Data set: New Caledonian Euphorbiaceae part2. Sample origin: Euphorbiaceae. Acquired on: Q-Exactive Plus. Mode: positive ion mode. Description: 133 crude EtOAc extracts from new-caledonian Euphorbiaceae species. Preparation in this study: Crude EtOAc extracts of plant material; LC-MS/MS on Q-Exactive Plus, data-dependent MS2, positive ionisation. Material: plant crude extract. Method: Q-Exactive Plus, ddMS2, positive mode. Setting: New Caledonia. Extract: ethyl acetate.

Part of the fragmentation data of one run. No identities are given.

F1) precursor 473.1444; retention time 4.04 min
strong (>30%): 149.0232 385.0913 193.0493 341.0650 359.0757
medium (5-30%): 429.1171 175.0388 473.1442 386.0941 342.0688
weak (<5%): 150.0263 219.0649 360.0789 430.1199 194.0527 263.0914 133.0284

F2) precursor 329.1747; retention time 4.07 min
strong (>30%): 177.0908 163.0756 183.1167 251.1423
medium (5-30%): 329.1740 279.1371 297.1486 229.1595 135.0804 265.1581 269.1534 311.1642 209.1321 211.1475 223.1119 197.0956 211.1109 143.0855

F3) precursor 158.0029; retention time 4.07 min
strong (>30%): 106.9922 125.0026
medium (5-30%): 97.0080 78.9975 128.9509 115.9643 55.9351 135.9453 117.9597 74.9381 102.0917 146.9613
weak (<5%): 90.9481 133.9746 76.9334 107.9507 158.0028 153.9559

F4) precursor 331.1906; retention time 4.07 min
strong (>30%): 183.1167 313.1794 251.1792 185.1322 267.1740 249.1642
medium (5-30%): 201.1277 171.1169 181.1010 269.1885 331.1864 195.1168 209.1319 157.1012 225.1275 169.1012 225.1635 143.0856

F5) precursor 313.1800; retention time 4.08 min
strong (>30%): 183.1167 313.1794 249.1635 251.1790 267.1740 181.1010
medium (5-30%): 185.1324 171.1167 157.1010 209.1322 195.1164 213.1273 225.0909 269.1898 169.1009 211.1116 197.0960 221.1323

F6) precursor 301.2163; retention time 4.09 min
strong (>30%): 199.1116 163.0752
medium (5-30%): 185.0960 241.1583 171.0804 215.1065 187.1118 173.0961 268.1459 213.1270 159.0804 231.1015 95.0858 161.0592 200.1155 189.0905 255.2106 241.1225

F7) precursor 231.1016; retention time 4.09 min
strong (>30%): 171.0803 185.0960
medium (5-30%): 189.0909 170.0725 231.1012 157.1012 172.0843 186.0997 213.0910
weak (<5%): 167.0855 143.0854 175.1116 161.0959 175.0754 142.0778 159.0803 145.0645 129.0699

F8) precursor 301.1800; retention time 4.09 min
strong (>30%): 199.1117 163.0753
medium (5-30%): 185.0960 241.1585 301.1794 215.1066 171.0803 173.0962 187.1116 231.1012 213.1274 200.1150 268.1451 161.0597 159.0805 259.1337
weak (<5%): 147.0805 105.0702

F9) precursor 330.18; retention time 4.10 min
strong (>30%): 199.1116 251.1425 283.1689 224.1192 269.1532 241.1217 293.1532 279.1372 265.1584 200.1168 311.1638
medium (5-30%): 297.1482 284.1723 252.1457 211.1113 294.1564 240.1140 225.1243

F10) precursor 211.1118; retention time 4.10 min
strong (>30%): 211.1116
medium (5-30%): 196.0881 181.0647 183.1168
weak (<5%): 168.0931 193.1011 169.1010 155.0856 197.0914 195.0798 167.0850 125.0964 201.1279 56.9654 178.0777 183.0803 181.1006 97.1016

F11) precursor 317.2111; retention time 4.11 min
strong (>30%): 163.0753 317.2112 107.0858 95.0858 299.1993
medium (5-30%): 109.1012 135.0805 145.1015 119.0857 253.1584 271.1690 197.1323 105.0702 171.1169 253.1951 281.1897 183.1167 215.1060

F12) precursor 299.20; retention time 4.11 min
strong (>30%): 197.0961 281.1896 211.1117 299.1998 185.0959
medium (5-30%): 199.1116 239.1427 163.0754 225.1269 95.0859 213.1271 173.0959 227.1432 161.0961 203.1065 175.1116 187.1117 147.0803

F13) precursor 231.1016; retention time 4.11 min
strong (>30%): 171.0802 185.0960
medium (5-30%): 189.0908 172.0837 186.0993 170.0725 231.1013 157.1011 190.0942 213.0908
weak (<5%): 167.0854 143.0857 142.0778 173.0597 159.0804 145.0647 129.0700 147.0805

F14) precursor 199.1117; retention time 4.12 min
strong (>30%): 199.1117 184.0882
medium (5-30%): 171.1167 156.0932 143.0856 157.1011 185.0949 181.1009 125.0026 128.9507 155.0855 171.0804 74.0970 106.9921
weak (<5%): 135.9453 146.9613 183.0791 158.0724

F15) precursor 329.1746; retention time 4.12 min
strong (>30%): 199.1117 283.1692 293.1532 224.1195 241.1224 269.1531 265.1582 329.1745 311.1647
medium (5-30%): 251.1420 241.1582 240.1141 200.1185 227.1061 161.0963 191.0704 211.1108 239.1067

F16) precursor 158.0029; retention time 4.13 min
strong (>30%): 106.9922 125.0026 97.0079
medium (5-30%): 78.9975 128.9508 115.9643 55.9351 135.9453 117.9596 74.9381
weak (<5%): 102.0917 146.9613 90.9480 153.9557 88.9689 76.9334 158.0028 72.9377

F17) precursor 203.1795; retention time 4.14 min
strong (>30%): 203.1792 95.0859 147.1167 109.1014
medium (5-30%): 107.0858 133.1011 121.1013 81.0704 119.0856 84.9601 105.0701 161.1323 93.0702 175.1480 123.1170 69.0703
weak (<5%): 67.0547 135.1167

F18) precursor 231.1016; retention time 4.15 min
strong (>30%): 173.0597 171.0804 185.0960
medium (5-30%): 189.0910 161.0962 213.0911 170.0729 231.1011 174.0628 213.1634 157.1011
weak (<5%): 172.0842 186.0997 159.1170 143.0856 145.0646 167.0854 185.1322

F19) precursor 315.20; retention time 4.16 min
strong (>30%): 153.0181 213.1270 187.1116 213.0910 173.0961
medium (5-30%): 267.1375 185.0959 211.1116 199.1112 239.1425 197.0957 279.1747 228.1140 297.1839 249.1272 268.1402 163.0749 147.0797

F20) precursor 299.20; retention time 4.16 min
strong (>30%): 299.1998 197.0960 267.1742 211.1114 281.1893 199.1116 173.0956 95.0858
medium (5-30%): 213.1271 147.0804 185.0961 187.1115 239.1428 109.1012 253.1957 225.1273 81.0705 201.1274

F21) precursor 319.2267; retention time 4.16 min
strong (>30%): 319.2260 95.0858 109.1014 81.0703 135.1168
medium (5-30%): 107.0857 123.1168 121.1013 93.0701 133.1009 149.1324 119.0855 153.1271 105.0700 159.1167 187.1112 147.1167 255.2105

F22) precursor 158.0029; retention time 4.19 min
strong (>30%): 106.9922 125.0026 97.0079
medium (5-30%): 78.9975 115.9642 128.9507 55.9351 135.9453 117.9596 74.9381
weak (<5%): 146.9613 102.0916 90.9480 133.9747 76.9335 153.9556 130.0080 107.9506

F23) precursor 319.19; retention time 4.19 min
strong (>30%): 301.1797 283.1693 187.1116 255.1735 95.0859 215.1065 109.1014 81.0703
medium (5-30%): 241.1221 107.0858 199.1119 213.1270 227.1426 121.1013 123.1172 93.0703 241.1581 319.1875

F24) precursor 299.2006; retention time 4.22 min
strong (>30%): 163.0753 217.1223 299.2004 135.0806
medium (5-30%): 161.0596 107.0858 189.1277 281.1896 109.1014 147.0804 175.1122 187.1118 135.1168 123.0805 253.1949 133.1012 145.1013 69.0705

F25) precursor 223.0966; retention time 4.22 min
strong (>30%): 149.0234 62.0192 155.9747
medium (5-30%): 177.9567 93.0704 159.9457 156.9828 165.0551 200.9712 72.9377 71.9299 55.9350 137.9630
weak (<5%): 107.0859 181.1018 90.9483 150.0280 177.0551

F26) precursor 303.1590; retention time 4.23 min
strong (>30%): 303.1588
medium (5-30%): 215.1426 199.1117 215.1069 257.1533 187.1115 69.0705 201.1273
weak (<5%): 239.1432 173.0958 133.1013 105.0703 189.0907 159.1169 121.1016 201.0907 216.1137 147.1165

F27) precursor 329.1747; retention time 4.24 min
strong (>30%): 251.1426 279.1377 264.1142 269.1538 147.0804 283.1689 236.1196 173.0959
medium (5-30%): 197.0962 297.1487 215.1065 241.0858 261.1280 185.0959 199.1119 84.0813 187.1112 87.0808

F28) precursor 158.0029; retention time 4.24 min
strong (>30%): 125.0026 106.9922
medium (5-30%): 97.0080 78.9975 128.9509 115.9643 55.9351 135.9454 117.9597 74.9380
weak (<5%): 102.0917 146.9613 90.9482 133.9746 153.9558 76.9335 130.0081 107.9507

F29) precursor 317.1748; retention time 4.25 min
strong (>30%): 165.0546 317.1746 159.0804 151.1116
medium (5-30%): 109.1015 179.1067 205.0856 137.0962 147.0440 97.0651 133.1013 165.0908 95.0860 191.1067 215.1064 161.0965 239.1437 119.0858

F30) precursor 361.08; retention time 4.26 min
strong (>30%): 345.0558 329.0611
medium (5-30%): 346.0580 361.0817 330.0320 314.0376 330.0645 344.0501 300.0587 286.0430 301.0641 331.0341 328.0558
weak (<5%): 315.0410 316.0532 302.0372 327.0447 329.0302

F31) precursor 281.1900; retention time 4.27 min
strong (>30%): 197.0961 281.1897 211.1118 185.0961
medium (5-30%): 199.1117 171.0805 95.0859 225.1274 173.0960 109.1015 239.1429 161.0962 97.1016 211.1471 159.0803 187.1117 55.0550 183.0805

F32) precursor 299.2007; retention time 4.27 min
strong (>30%): 197.0961 281.1898 211.1117 299.2004 185.0961 199.1118
medium (5-30%): 95.0859 282.1932 198.0996 225.1274 161.0961 173.0961 175.1117 212.1155 147.0804 227.1429 187.1119 239.1427

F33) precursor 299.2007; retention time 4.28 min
strong (>30%): 197.0961 281.1898 211.1117 299.2005 185.0961 199.1118
medium (5-30%): 225.1271 173.0962 95.0860 161.0962 227.1426 175.1117 239.1432 147.0805 187.1118 97.1017 217.1219 282.1929

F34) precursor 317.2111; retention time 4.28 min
strong (>30%): 135.1169 109.1016 133.1014 107.0859 165.0546 95.0859 177.0909 135.0804 161.0961 175.1120 159.0800 119.0856 121.1015 159.1169 211.1479 93.0704 187.1118 317.2109

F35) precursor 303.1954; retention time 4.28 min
strong (>30%): 303.1954
medium (5-30%): 149.0597 199.1118
weak (<5%): 121.1014 175.1117 189.0909 149.0959 187.1117 201.1272 267.1752 135.0807 200.1151 213.1274 215.1066 243.1375 173.0960 191.1067 175.0757

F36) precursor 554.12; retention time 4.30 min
strong (>30%): 554.1165 417.0605
medium (5-30%): 391.0813 418.0638 392.0845 511.1025 349.0708 167.0339 387.0867 512.1068
weak (<5%): 435.0723 121.0286 350.0735 388.0891 436.0738 509.1239 270.0524 325.0704

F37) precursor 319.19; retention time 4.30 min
strong (>30%): 283.1693 255.1743 227.1430 215.1068 301.1799
medium (5-30%): 241.1225 187.1116 199.1120 265.1588 213.1276 223.1119 241.1587 227.1086 203.0705 242.1293 189.0909 135.0808 319.1916

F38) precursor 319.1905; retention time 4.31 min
strong (>30%): 283.1694 255.1742 227.1429 284.1726 215.1068 301.1798 241.1224 187.1118
medium (5-30%): 199.1118 213.1275 256.1776 223.1117 228.1465 265.1588 242.1280 302.1834 241.1585 227.1083

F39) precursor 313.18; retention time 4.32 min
strong (>30%): 267.1742 197.0961 213.1276 173.0958
medium (5-30%): 95.0859 211.1122 181.1020 199.1120 171.0803 185.0962 249.1634 295.1691 313.1790 225.1264 241.1232 147.0804 217.0866 157.1013

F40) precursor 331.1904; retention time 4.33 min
strong (>30%): 298.1925 283.1693 147.0804
medium (5-30%): 201.1275 125.0961 197.0957 281.1531 191.0704 241.1585 253.1589 97.0652 299.1954 200.1188 160.0885 163.0759 216.1134 95.0858 64.9406

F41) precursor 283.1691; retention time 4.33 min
strong (>30%): 283.1697 265.1585 213.0907 223.1114 185.0961 199.1115 227.1428 241.1228 255.1740
medium (5-30%): 209.0961 250.1356 197.0961 69.0705 95.0859 241.1588 231.8996 173.0965 81.0705

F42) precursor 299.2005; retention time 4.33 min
strong (>30%): 197.0959 299.1996 201.1272 283.1689 173.0961 147.0802 199.1118 281.1895 185.0958 97.0652 241.1582
medium (5-30%): 211.1121 284.1721 125.0961 160.0882 241.1223 187.1114 95.0859

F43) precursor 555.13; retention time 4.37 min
strong (>30%): 389.1015 167.0337
medium (5-30%): 185.0443 415.0805 555.1243 390.1046
weak (<5%): 67.0184 418.0633 270.0513 121.0281 416.0853 168.0372 392.0836

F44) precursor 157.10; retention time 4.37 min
strong (>30%): 125.0026 106.9922 115.9642 157.1011 97.0079
medium (5-30%): 74.9381 142.0776 78.9975 133.9746 92.9485
weak (<5%): 126.9555 129.0701 53.9398 102.0916 130.0081

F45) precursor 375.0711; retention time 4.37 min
strong (>30%): 360.0470 375.0706 342.0366
medium (5-30%): 344.0521 345.0233 329.0289 359.0388 316.0573 343.0420 361.0505 314.0410
weak (<5%): 331.0437 326.0428 286.0455 315.0496 288.0623 273.0387 301.0344

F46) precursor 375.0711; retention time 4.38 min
strong (>30%): 360.0472 375.0707 342.0368 361.0506
medium (5-30%): 343.0406 344.0522 345.0234 329.0289 316.0570 346.0270 345.0575 314.0413 359.0395 330.0329 315.0485 326.0412
weak (<5%): 286.0464 331.0434

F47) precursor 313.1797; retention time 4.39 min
strong (>30%): 267.1739 313.1798 197.0958 253.1584
medium (5-30%): 249.1635 295.1684 211.1116 185.0959 119.0857 213.1278 239.1804 211.1477 251.1436 173.0960 225.1633 83.0495 238.1349 171.1164

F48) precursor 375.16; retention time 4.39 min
strong (>30%): 360.0471 342.0367
medium (5-30%): 344.0521 345.0230 329.0290 361.0506 343.0412 316.0559 359.0384 314.0411 326.0413
weak (<5%): 331.0448 315.0495 301.0345 286.0460 315.1413 317.0286 288.0623

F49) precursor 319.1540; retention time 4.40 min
strong (>30%): 203.1065 175.1118
medium (5-30%): 71.0499 121.0648 255.1380 107.0858 95.0860 221.0806 227.1427
weak (<5%): 201.0906 145.1010 81.0705 147.0810 187.1489 189.1274 188.0833 119.0857 69.0702

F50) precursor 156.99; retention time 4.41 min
strong (>30%): 115.9642 125.0025 106.9922 74.9380
medium (5-30%): 97.0079 133.9745 78.9975 92.9484
weak (<5%): 142.0776 126.9556 72.9376 110.0715 113.9637 53.9397 114.9657

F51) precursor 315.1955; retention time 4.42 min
strong (>30%): 165.1273 163.0752 189.0910
medium (5-30%): 229.1222 121.1011 123.1168 297.1845 135.0804 147.0801 315.1951 177.0909 95.0858 153.0180 107.0859 81.0703 161.0959 109.1013 213.1271

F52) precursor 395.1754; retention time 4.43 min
strong (>30%): 98.0967 311.1169
medium (5-30%): 182.1539 335.2194
weak (<5%): 85.0652 99.1003 96.0811

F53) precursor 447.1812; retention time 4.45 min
strong (>30%): 417.1703 447.1808 418.1740
medium (5-30%): 269.1531 367.1875 63.9748 63.9710 419.1694 368.1893
weak (<5%): 102.9828 144.9928 114.0918 109.1019

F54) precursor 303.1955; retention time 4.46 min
strong (>30%): 303.1953
medium (5-30%): 149.0597 199.1117
weak (<5%): 267.1737 121.1014 175.0758 175.1117 213.1273 201.1270 187.1118 285.1850 200.1151 109.1014 150.0632 225.1274 191.1068

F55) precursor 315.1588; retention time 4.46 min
strong (>30%): 315.1590 300.1355
medium (5-30%): 285.1118 149.0597 153.0182 175.0757
weak (<5%): 189.0909 301.1375 190.0990 165.0916 203.1072 133.1012 163.0752 121.1013 109.1016 227.1431 135.0806 151.0753

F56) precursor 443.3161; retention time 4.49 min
strong (>30%): 95.0860 137.1325 81.0704 109.1014 123.1171
medium (5-30%): 217.1228 135.1169 189.0904 69.0704 121.1010 83.0861 57.0706 147.1170 107.0857 161.1327 67.0548 149.1328 159.1173

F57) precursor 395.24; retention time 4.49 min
strong (>30%): 98.0967 311.1170
medium (5-30%): 182.1536 335.1618 307.1669 395.2390
weak (<5%): 312.1190 365.0607 96.0811 335.2185 57.0705 99.1001

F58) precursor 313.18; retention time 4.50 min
strong (>30%): 313.1792 199.1116 171.1169 267.1740 213.1267 157.0643 197.0956 210.1212
medium (5-30%): 225.1640 173.0962 285.1838 119.0856 185.1322 239.1794 95.0859 211.1108 145.1013 121.1012

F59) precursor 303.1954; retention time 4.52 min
strong (>30%): 303.1952
medium (5-30%): 149.0596 199.1116
weak (<5%): 121.1013 175.0753 267.1741 95.0859 225.1279 201.1276 213.1263 65.9303 285.1849 187.1116 121.0649 109.1013 175.1119 161.1324 215.1064

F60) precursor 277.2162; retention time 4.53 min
strong (>30%): 93.0702 107.0859 121.1014 135.1169 81.0705 95.0859 79.0548 277.2158 149.1325 67.0548 213.0315 69.0705 63.9455 109.1015 133.1013 235.1690
medium (5-30%): 119.0857 147.1170

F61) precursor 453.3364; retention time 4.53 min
strong (>30%): 201.1636 189.1638 95.0860 119.0856 187.1482 145.1012 109.1014 107.0858 159.1169 133.1013 121.1012 215.1792 81.0704 105.0701 135.1167 213.1634
medium (5-30%): 93.0701 161.1325

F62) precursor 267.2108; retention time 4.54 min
strong (>30%): 267.2105 225.1636 211.1480 197.1325
medium (5-30%): 169.1012 183.1169 185.1327 171.1168 131.0856 145.1012 119.0856 157.1013 109.1014 95.0859 155.0854 173.1324 105.0703 121.1014

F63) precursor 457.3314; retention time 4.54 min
strong (>30%): 137.1325 95.0859 81.0704 109.1014 123.1169
medium (5-30%): 63.9486 69.0704 215.1425 121.1013 213.1273 67.0548 57.0706 171.1164 135.1168 107.0860 133.1013 83.0859 157.1011

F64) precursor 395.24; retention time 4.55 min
strong (>30%): 98.0968 311.1171
medium (5-30%): 395.2390 182.1537 195.0986 335.2196 65.0228
weak (<5%): 312.1190 95.0859

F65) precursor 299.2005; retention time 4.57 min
strong (>30%): 163.0752 147.0803 299.2002 135.0804
medium (5-30%): 191.0341 199.1111 211.1112 95.0859 123.1167 109.1017 281.1896 213.1275 81.0703 161.0958 187.1117 225.1266 173.0960 107.0856

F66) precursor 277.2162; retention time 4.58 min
strong (>30%): 107.0858 93.0702 121.1012 81.0703 135.1169 95.0857 79.0547 67.0548 235.1693 277.2161 105.0701 149.1325 83.0860 109.1013 133.1011 119.0858 69.0704 55.0548

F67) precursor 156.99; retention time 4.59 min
strong (>30%): 115.9642 125.0026 106.9922 74.9380
medium (5-30%): 97.0079 133.9746 78.9975 92.9485
weak (<5%): 126.9554 142.0777 72.9377 113.9638 114.9669 110.0713 53.9397 116.9725

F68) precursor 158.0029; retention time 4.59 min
strong (>30%): 125.0025 106.9921 97.0079
medium (5-30%): 115.9642 78.9975 128.9507 55.9351 117.9596 74.9380 135.9452
weak (<5%): 133.9745 146.9612 76.9335 102.0916 92.9484 90.9480 158.0028 107.9507

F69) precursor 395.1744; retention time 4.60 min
strong (>30%): 98.0967 311.1168
medium (5-30%): 182.1539 195.0990
weak (<5%): 259.0633 131.0852 85.0651 395.1764 312.1193

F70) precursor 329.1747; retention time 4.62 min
strong (>30%): 283.1690 173.0959 265.1584 189.0909 211.1116 177.0910 197.0959 163.0753
medium (5-30%): 267.1735 133.1011 213.0909 95.0858 171.0802 329.1736 255.1744 119.0856 229.1224 185.0962

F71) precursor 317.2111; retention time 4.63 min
strong (>30%): 267.1740 239.1791
medium (5-30%): 317.2108 285.1846 299.2000 183.1166 268.1767 131.0855 197.1321 253.1946 95.0858
weak (<5%): 159.1167 169.1010 173.0961 213.1274 225.1269 157.1010 145.1011

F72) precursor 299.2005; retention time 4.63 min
strong (>30%): 253.1948 199.1480 159.1167 173.0959 183.1168
medium (5-30%): 95.0858 299.2000 171.1165 211.1113 185.1322 175.1116 157.1011 187.1116 187.1476 213.1277 201.1275 131.0854 133.1013

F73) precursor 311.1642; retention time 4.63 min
strong (>30%): 197.0959 265.1582 211.1115
medium (5-30%): 241.0856 311.1640 267.1735 198.0995 98.0967 266.1617 209.1170 195.0804 209.0957
weak (<5%): 83.0860 293.1530 223.1114 283.1686 171.0804 199.1115

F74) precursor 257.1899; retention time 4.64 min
strong (>30%): 173.0960 161.0960 187.1116 201.1275 121.0650 147.0804
medium (5-30%): 159.0803 240.0965 257.1898 69.0705 175.1116 97.1015 83.0860 55.0549 215.1431 57.0706 174.0992 135.0804
